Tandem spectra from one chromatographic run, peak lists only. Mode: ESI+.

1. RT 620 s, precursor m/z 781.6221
strong (>30%): 352.9598 467.1135 468.1697 595.2135 685.2252 763.2506 764.3265
medium (5-30%): 412.9928 686.2184 692.0846

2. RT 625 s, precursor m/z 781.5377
strong (>30%): 467.8040 477.8343 666.3659 683.0536 684.2407 722.3657 730.3656 736.3677 744.3809 763.3152

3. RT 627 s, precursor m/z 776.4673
strong (>30%): 447.0302 448.9308 521.0608 695.2417 757.2104 757.4527 758.4826 758.7092 759.3492
medium (5-30%): 697.9597

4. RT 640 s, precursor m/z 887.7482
strong (>30%): 869.5508 870.4822
medium (5-30%): 443.0313 468.2942
weak (<5%): 871.5782

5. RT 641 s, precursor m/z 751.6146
strong (>30%): 455.0348 569.1741 608.3197 668.3015 732.3364
medium (5-30%): 313.9209 570.1267 590.0842 676.4911 714.2372

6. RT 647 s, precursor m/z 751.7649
strong (>30%): 569.1483 631.3380 706.5212 725.4279 733.4886 735.4850
medium (5-30%): 458.0534 463.0558 734.3929 734.5773

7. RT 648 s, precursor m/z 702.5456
strong (>30%): 503.1142 684.3745 685.3730
medium (5-30%): 344.1157 390.1467 504.1417 545.3705 585.2092 667.2605 683.4017

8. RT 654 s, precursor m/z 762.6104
strong (>30%): 333.9992 334.9791 377.9418 407.9384 744.3989
medium (5-30%): 409.0080 410.9371 743.3870 744.0404 745.2064

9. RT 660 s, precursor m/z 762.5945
strong (>30%): 333.9565 335.0060 407.9763 744.3105
medium (5-30%): 335.9947 378.0282 408.9121 743.1947 743.4363 743.8093

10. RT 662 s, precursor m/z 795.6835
strong (>30%): 649.2754 696.3120 714.3143 778.4427
medium (5-30%): 398.8431 515.2579 648.2543 650.2977 749.2617 777.2381

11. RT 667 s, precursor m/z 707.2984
strong (>30%): 248.9277 362.9472 377.0372 505.1780 592.0531 661.3926 666.2094 687.2719 690.2437 691.4193

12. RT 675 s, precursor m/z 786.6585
strong (>30%): 767.3241 768.3876 769.3237
medium (5-30%): 319.9974 352.8969 451.0459 491.1761 648.8658 684.3309 770.4282

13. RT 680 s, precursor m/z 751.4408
strong (>30%): 631.3661
medium (5-30%): 240.1705 495.0297 587.2698 632.4612 633.3365 691.6088 732.4598 734.3741 749.4529

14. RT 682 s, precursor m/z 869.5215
strong (>30%): 476.1990 504.1954 734.3567 780.4011 781.4094 851.5302 852.4740 867.5789
medium (5-30%): 613.5339 753.3964

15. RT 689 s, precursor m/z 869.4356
strong (>30%): 481.1122 867.6157
medium (5-30%): 411.0238 613.3511 769.2110 781.3182 787.2609 788.4370 851.5803 852.3633

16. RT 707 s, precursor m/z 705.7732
strong (>30%): 252.8732 313.0989 314.0532 352.9125 449.0145 560.3278 564.3307 581.1663 675.4079 687.4419

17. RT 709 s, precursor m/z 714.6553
strong (>30%): 640.2764 641.3964 696.3018
medium (5-30%): 325.1514 433.0646 434.9550 623.4042 695.5847 697.1350 697.3592

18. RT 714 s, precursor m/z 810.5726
strong (>30%): 562.2278 563.2330
medium (5-30%): 270.8810 529.2502 560.2795 564.2119 748.3349 750.4098 751.4047 792.4539

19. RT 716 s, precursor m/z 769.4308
strong (>30%): 752.4116
medium (5-30%): 349.0400 397.9725 485.3097 624.2625 628.2352 629.3652 734.4133 750.3483 751.4763

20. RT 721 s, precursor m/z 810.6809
strong (>30%): 562.2065 563.2944
medium (5-30%): 527.2529 529.1816 544.1656 561.2396 564.3214 750.3492 751.3688 793.4152

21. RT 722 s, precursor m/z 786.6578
strong (>30%): 393.1510 750.4320 767.4861 768.3950 769.4348 770.4695
medium (5-30%): 493.1133 520.2501 751.3694 752.3668

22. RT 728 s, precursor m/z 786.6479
strong (>30%): 283.1314 503.2780 508.1784 529.3124 706.3409 727.4204 751.3806 768.3814 769.3176 770.6170

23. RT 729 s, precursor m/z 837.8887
strong (>30%): 429.0198 581.2288 757.4061 777.4179 791.4112 819.6564
medium (5-30%): 430.1336 655.5087 755.3353 820.5176

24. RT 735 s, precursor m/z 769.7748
strong (>30%): 279.0512 280.9753 294.9828 309.0403 310.9982 324.9780 411.0372 752.4862
medium (5-30%): 412.0182 750.3863

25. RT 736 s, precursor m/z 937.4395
strong (>30%): 397.9481 562.2896 790.4558 792.4017 793.4164
medium (5-30%): 560.2148 563.3159 791.4625 794.4040 877.4563

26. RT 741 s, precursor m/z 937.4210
strong (>30%): 397.9713 562.2939 792.4581 793.4163
medium (5-30%): 563.2614 732.4055 790.5316 791.4748 877.4843 933.5309

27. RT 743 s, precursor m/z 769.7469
strong (>30%): 515.2794 752.3950
medium (5-30%): 309.1165 485.2459 489.1733 522.2725 562.2063 629.4244 750.3251 751.5768

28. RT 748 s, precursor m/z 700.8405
strong (>30%): 682.5783 683.4595 684.5163
medium (5-30%): 390.2094 420.1682 560.4214 642.2856 654.5495 665.5620 673.4807

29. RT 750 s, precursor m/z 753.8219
strong (>30%): 499.2361 501.2162 591.2710 597.3318 609.2991 670.3231 675.3405 716.5019 734.6458 736.4795

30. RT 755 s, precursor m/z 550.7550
strong (>30%): 294.1560
medium (5-30%): 282.1885 295.1606 300.1286 532.3965
weak (<5%): 301.0971 533.4220

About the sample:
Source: Fungi
Instrument: amaZon X
Preparation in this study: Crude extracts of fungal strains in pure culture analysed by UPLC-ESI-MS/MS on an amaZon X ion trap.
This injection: material: crude extract of pure fungal culture; method: UPLC-ESI-MS/MS, amaZon X; setting: root endosphere isolate
Data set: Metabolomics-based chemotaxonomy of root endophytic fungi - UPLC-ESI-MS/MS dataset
